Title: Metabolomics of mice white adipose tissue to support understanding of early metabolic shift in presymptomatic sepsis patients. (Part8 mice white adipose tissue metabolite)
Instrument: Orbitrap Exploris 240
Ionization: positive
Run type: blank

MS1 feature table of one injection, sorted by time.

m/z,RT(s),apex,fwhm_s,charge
543.842,772,7.4e4,6,-
114.066,772,6.2e4,7,-
440.869,772,5.9e4,7,-
760.462,772,1.2e5,8,-
469.295,772,8.0e4,7,-
197.117,772,7.9e4,38,-
229.143,772,6.2e4,7,-
445.120,773,1.2e5,7,-
269.211,773,7.8e4,14,-
197.154,774,6.9e4,39,-
716.553,774,6.9e4,4,-
237.221,774,6.9e4,7,-
343.296,774,6.5e4,10,-
172.170,774,6.5e4,8,-
142.086,774,5.9e4,9,-
309.240,774,5.6e4,7,-
133.961,774,5.6e4,6,-
279.232,774,7.9e4,16,-
199.126,774,7.4e4,32,-
452.395,775,2.9e5,13,1
304.261,776,2.8e5,6,-
391.342,776,9.2e4,5,-
434.852,776,7.7e4,44,-
158.962,776,6.9e4,14,-
331.889,776,6.9e4,7,-
511.328,776,6.9e4,4,-
257.267,776,5.9e4,5,-
237.185,776,7.1e4,13,-
337.272,776,7.1e4,38,-
489.315,776,6.8e4,11,-
114.055,776,6.4e4,22,-
192.008,776,5.4e4,6,-
481.817,777,9.1e4,42,-
470.812,777,7.4e4,5,-
521.772,777,6.6e4,3,-
563.467,777,5.7e4,5,-
265.252,777,5.2e4,3,-
507.793,778,8.5e4,47,-
70.073,778,7.0e4,55,-
103.050,778,6.3e4,6,-
230.890,778,6.2e4,17,-
196.126,778,6.1e4,5,-
448.350,778,6.1e4,7,-
320.920,778,5.5e4,3,-
556.442,778,5.2e4,6,-
408.368,778,1.6e5,8,-
185.154,778,7.3e4,18,-
127.075,779,8.7e4,24,-
518.813,779,7.0e4,34,-
319.284,779,6.6e4,6,-
513.417,779,5.8e4,4,-
257.247,780,7.6e4,36,-
649.303,780,7.3e4,12,-
153.127,780,6.9e4,14,-
269.211,780,6.4e4,4,-
716.437,780,6.2e4,5,-
148.097,780,5.9e4,5,-
347.125,780,5.5e4,9,-
362.327,780,3.0e5,5,-
255.158,780,8.4e4,106,-
397.272,780,8.2e4,7,-
125.032,780,7.7e4,85,-
343.296,780,6.8e4,31,-
132.102,780,6.2e4,3,-
278.246,780,5.7e4,6,-
233.175,780,5.6e4,13,-
239.237,781,1.6e5,7,-
701.410,781,9.1e4,26,-
535.335,781,8.9e4,65,-
379.263,781,8.5e4,5,-
393.278,781,6.0e4,3,-
374.307,782,1.9e5,6,-
683.543,782,1.4e5,3,-
491.309,782,9.1e4,18,-
135.102,782,8.3e4,43,-
522.597,782,8.1e4,4,-
565.855,782,7.0e4,28,-
471.795,782,7.0e4,6,-
184.133,782,6.6e4,5,-
308.279,782,6.4e4,5,-
282.204,782,5.8e4,6,-
256.300,782,5.5e4,4,-
609.380,782,8.4e4,22,-
415.211,782,6.8e4,11,-
297.242,782,6.6e4,7,-
584.473,783,2.2e5,7,1
213.160,783,8.2e4,118,-
439.203,783,7.4e4,5,-
315.253,783,7.2e4,13,-
246.178,783,6.4e4,6,-
245.051,783,5.6e4,8,-
85.101,784,7.3e4,5,-
88.022,784,6.6e4,22,-
143.107,784,5.8e4,7,-
760.581,784,5.7e4,7,-
119.085,784,5.2e4,5,-
99.080,784,7.9e4,67,-
199.133,784,7.0e4,17,-
270.279,785,1.5e5,9,-
106.086,785,6.0e4,6,-
279.232,785,7.1e4,4,-
760.463,785,6.5e4,6,-
287.269,785,6.1e4,6,-
213.185,785,5.9e4,3,-
268.227,785,5.5e4,5,-
156.102,785,4.9e4,5,-
541.450,786,1.1e5,5,-
557.348,786,9.0e4,45,-
361.222,786,7.3e4,7,-
215.164,786,5.4e4,8,-
513.416,786,5.2e4,5,-
331.889,787,6.9e4,11,-
207.174,787,6.8e4,10,-
196.126,787,5.3e4,5,-
429.369,787,7.8e4,7,-
197.117,787,7.5e4,24,-
716.552,788,8.4e4,9,-
564.359,788,7.4e4,5,-
716.437,788,5.0e4,6,-
207.159,789,7.1e4,18,-
365.303,789,6.4e4,6,-
431.777,789,6.3e4,22,-
181.987,789,5.8e4,3,-
225.185,789,5.8e4,10,-
672.526,789,1.6e5,9,-
551.345,789,9.2e4,14,-
125.107,789,6.4e4,5,-
469.329,789,5.9e4,7,-
104.071,789,5.0e4,5,-
177.956,790,6.6e4,10,-
157.084,790,6.0e4,16,-
496.421,791,2.4e5,7,1
628.499,791,2.0e5,10,-
587.868,791,8.6e4,7,-
131.070,791,8.3e4,69,-
528.768,791,6.9e4,11,-
195.101,791,5.5e4,8,-
115.039,791,1.4e5,40,-
103.050,791,8.0e4,24,-
532.710,792,7.0e4,4,-
103.075,792,6.7e4,20,-
267.268,792,6.3e4,6,-
549.507,792,5.6e4,7,-
629.503,793,8.4e4,6,-
183.138,793,7.7e4,59,-
394.352,793,6.7e4,25,-
230.890,793,6.4e4,7,-
617.384,793,5.4e4,7,-
579.361,793,7.5e4,24,-
184.133,793,6.1e4,11,-
144.102,793,5.7e4,14,-
555.354,793,5.4e4,5,-
246.862,794,8.3e4,128,-
132.102,794,6.0e4,9,-
282.204,794,5.5e4,4,-
163.075,795,8.5e4,34,-
439.379,795,8.1e4,28,-
507.793,795,7.8e4,51,-
297.242,795,7.1e4,6,-
158.118,795,6.8e4,30,-
119.086,795,6.5e4,9,-
552.484,795,5.6e4,3,-
543.842,795,6.2e4,6,-
114.055,795,5.9e4,5,-
133.960,795,5.8e4,5,-
313.178,795,5.7e4,12,-
97.101,796,6.8e4,22,-
315.253,796,6.2e4,9,-
89.964,796,5.3e4,9,-
522.597,796,5.3e4,8,-
455.288,796,5.2e4,5,-
336.311,796,4.8e4,7,-
347.125,797,7.3e4,13,-
564.359,797,6.7e4,21,-
584.473,797,2.6e5,10,1
183.174,797,7.0e4,66,-
300.290,797,6.3e4,8,-
448.350,797,5.6e4,8,-
540.447,798,2.9e5,11,-
315.134,798,7.8e4,24,-
380.337,798,7.5e4,5,-
127.112,798,6.6e4,7,-
446.802,798,6.4e4,4,-
215.126,798,6.4e4,18,-
187.133,798,6.3e4,18,-
143.107,798,6.1e4,9,-
253.946,798,5.8e4,16,-
163.112,798,5.4e4,7,-
98.079,799,8.4e4,69,-
517.778,799,7.2e4,17,-
288.290,799,6.6e4,3,-
760.463,799,6.3e4,7,-
156.102,799,5.1e4,9,-
631.392,799,8.2e4,33,-
469.296,799,6.5e4,5,-
804.487,799,5.7e4,3,-
541.450,800,8.5e4,9,-
174.962,800,7.9e4,97,-
549.507,800,6.7e4,23,-
93.070,800,5.7e4,10,-
184.133,800,5.3e4,4,-
656.494,801,7.1e4,12,-
114.066,801,6.0e4,11,-
220.935,801,5.1e4,5,-
251.164,801,4.4e4,6,-
700.260,802,8.4e4,27,-
694.496,802,7.2e4,18,-
595.371,803,6.5e4,7,-
469.329,803,6.4e4,13,-
152.969,803,6.3e4,24,-
106.086,803,5.9e4,11,-
168.102,803,5.7e4,4,-
328.012,803,5.4e4,6,-
196.126,803,6.8e4,9,-
470.812,803,6.3e4,13,-
193.159,803,6.2e4,44,-
199.133,803,5.6e4,11,-
233.175,803,5.6e4,9,-
612.468,804,9.8e4,14,-
246.178,804,7.4e4,18,-
336.326,804,7.1e4,14,-
337.932,804,6.9e4,21,-
446.802,804,6.6e4,14,-
237.221,804,5.3e4,4,-
538.539,804,4.4e4,7,-
496.421,805,2.7e5,11,1
511.327,805,7.9e4,14,-
365.303,805,6.5e4,16,-
422.311,805,6.1e4,9,-
245.051,805,5.5e4,11,-
499.765,805,5.1e4,6,-
380.337,805,6.6e4,16,-
237.185,805,6.4e4,9,-
193.143,806,8.1e4,65,-
521.829,806,7.9e4,44,-
111.080,806,7.5e4,14,-
533.341,806,6.6e4,5,-
187.133,806,5.7e4,3,-
202.144,806,5.6e4,6,-
452.395,807,2.3e5,11,1
408.368,807,1.2e5,12,-
291.195,807,8.7e4,84,-
472.780,807,7.9e4,88,-
127.112,807,7.4e4,7,-
114.055,807,7.2e4,4,-
229.143,807,6.5e4,9,-
181.987,807,6.0e4,7,-
491.309,807,8.6e4,40,-
257.247,807,7.6e4,7,-
326.147,807,6.1e4,15,-
121.954,807,5.8e4,13,-
285.206,807,5.6e4,12,-
359.243,808,7.4e4,47,-
521.772,808,6.8e4,9,-
551.345,808,6.8e4,13,-
103.075,808,6.7e4,18,-
415.211,808,6.3e4,27,-
288.290,808,5.1e4,6,-
568.442,808,1.2e5,14,-
760.464,808,6.4e4,5,-
716.439,809,7.3e4,5,-
88.087,809,6.3e4,12,-
207.159,809,6.0e4,16,-
148.973,809,5.3e4,8,-
489.314,810,7.0e4,24,-
89.964,810,6.1e4,11,-
315.134,811,8.2e4,18,-
653.407,811,7.9e4,5,-
88.039,811,6.0e4,11,-
467.301,811,5.5e4,7,-
427.392,812,1.6e5,7,-
565.855,812,8.6e4,22,-
608.385,812,8.2e4,7,-
579.361,812,7.6e4,18,-
135.102,812,6.5e4,20,-
319.284,812,6.2e4,5,-
253.946,812,5.6e4,8,-
554.410,812,7.0e4,17,-
185.154,812,7.0e4,15,-
85.101,812,6.9e4,18,-
141.001,812,6.0e4,5,-
207.174,812,5.6e4,7,-
270.279,813,7.7e4,16,-
361.222,813,6.1e4,13,-
157.085,813,6.0e4,11,-
133.959,813,5.7e4,11,-
303.289,814,1.3e5,11,-
744.452,814,1.2e5,8,-
595.371,814,7.7e4,13,-
168.102,814,5.9e4,4,-
694.496,814,8.2e4,19,-
197.154,814,7.5e4,54,-
144.102,814,7.2e4,21,-
153.127,814,6.7e4,26,-
158.962,814,5.3e4,11,-
348.311,814,5.2e4,4,-
469.295,815,8.2e4,25,-
350.327,815,7.7e4,13,-
237.185,815,7.0e4,9,-
244.227,815,6.4e4,8,-
760.580,815,6.3e4,4,-
184.133,815,6.2e4,5,-
200.165,815,6.1e4,5,-
67.054,815,6.0e4,18,-
440.869,815,5.9e4,10,-
218.211,815,5.5e4,11,-
241.180,815,5.0e4,8,-
524.415,816,1.2e5,11,-
313.310,816,7.5e4,10,-
125.032,816,6.5e4,10,-
187.133,817,7.4e4,11,-
331.889,817,7.1e4,20,-
163.075,817,6.7e4,10,-
103.050,817,6.6e4,6,-
89.964,817,6.3e4,9,-
343.296,817,6.3e4,18,-
119.086,817,5.9e4,7,-
454.767,817,5.1e4,7,-
517.778,818,8.3e4,16,-
296.899,818,7.5e4,33,-
573.358,818,7.2e4,17,-
521.773,818,6.8e4,32,-
199.133,818,6.5e4,29,-
288.290,818,6.2e4,17,-
202.144,818,5.9e4,6,-
154.123,818,5.4e4,10,-
716.553,819,8.2e4,5,-
177.956,819,7.3e4,35,-
143.070,819,6.3e4,29,-
230.890,819,6.0e4,12,-
287.269,819,5.3e4,5,-
88.022,820,7.2e4,34,-
237.221,820,7.0e4,11,-
564.359,820,6.9e4,9,-
532.710,820,6.3e4,17,-
319.284,820,5.9e4,3,-
89.085,820,7.3e4,60,-
230.183,820,6.7e4,28,-
804.488,821,1.0e5,8,-
73.969,821,5.3e4,7,-
297.242,822,6.5e4,3,-
587.868,822,5.8e4,6,-
148.977,822,5.5e4,5,-
672.525,822,1.1e5,7,-
168.102,822,6.7e4,10,-
185.154,822,6.1e4,7,-
513.416,822,5.5e4,11,-
332.290,822,5.4e4,5,-
184.133,822,4.5e4,3,-
114.055,823,7.1e4,29,-
207.159,823,5.7e4,10,-
158.962,823,5.6e4,5,-
285.206,823,5.1e4,5,-
177.112,823,4.9e4,5,-
480.390,824,9.1e4,7,-
190.988,824,7.3e4,53,-
152.969,824,7.2e4,14,-
88.039,824,7.2e4,9,-
440.268,824,6.0e4,22,-
119.086,824,5.9e4,7,-
142.123,824,5.2e4,5,-
366.373,825,2.7e5,30,1
518.812,825,7.1e4,12,-
503.799,825,6.3e4,9,-
402.358,825,5.5e4,11,-
350.327,825,5.4e4,5,-
340.394,826,1.3e5,18,-
229.143,826,6.7e4,17,-
244.227,826,6.6e4,12,-
361.222,826,6.5e4,22,-
187.096,826,6.1e4,12,-
253.946,826,5.9e4,3,-
337.932,826,5.6e4,8,-
148.097,826,5.4e4,7,-
315.253,826,4.8e4,5,-
628.499,826,1.7e5,7,1
125.032,826,7.4e4,5,-
415.211,827,8.3e4,3,-
199.126,827,7.8e4,66,-
388.355,827,7.7e4,14,-
272.258,827,6.6e4,19,-
291.195,827,6.3e4,9,-
365.303,827,6.2e4,9,-
379.282,827,6.0e4,5,-
229.199,827,4.9e4,7,-
446.802,828,6.9e4,14,-
347.126,828,6.8e4,14,-
481.890,828,6.7e4,12,-
125.107,828,6.4e4,8,-
67.054,828,5.8e4,4,-
121.954,828,6.8e4,5,-
439.379,828,6.1e4,9,-
470.812,828,6.0e4,19,-
422.311,828,5.7e4,6,-
521.829,829,8.9e4,17,-
197.117,829,6.1e4,24,-
332.289,829,5.6e4,5,-
265.253,830,7.0e4,5,-
129.091,830,6.1e4,3,-
480.390,830,6.0e4,6,-
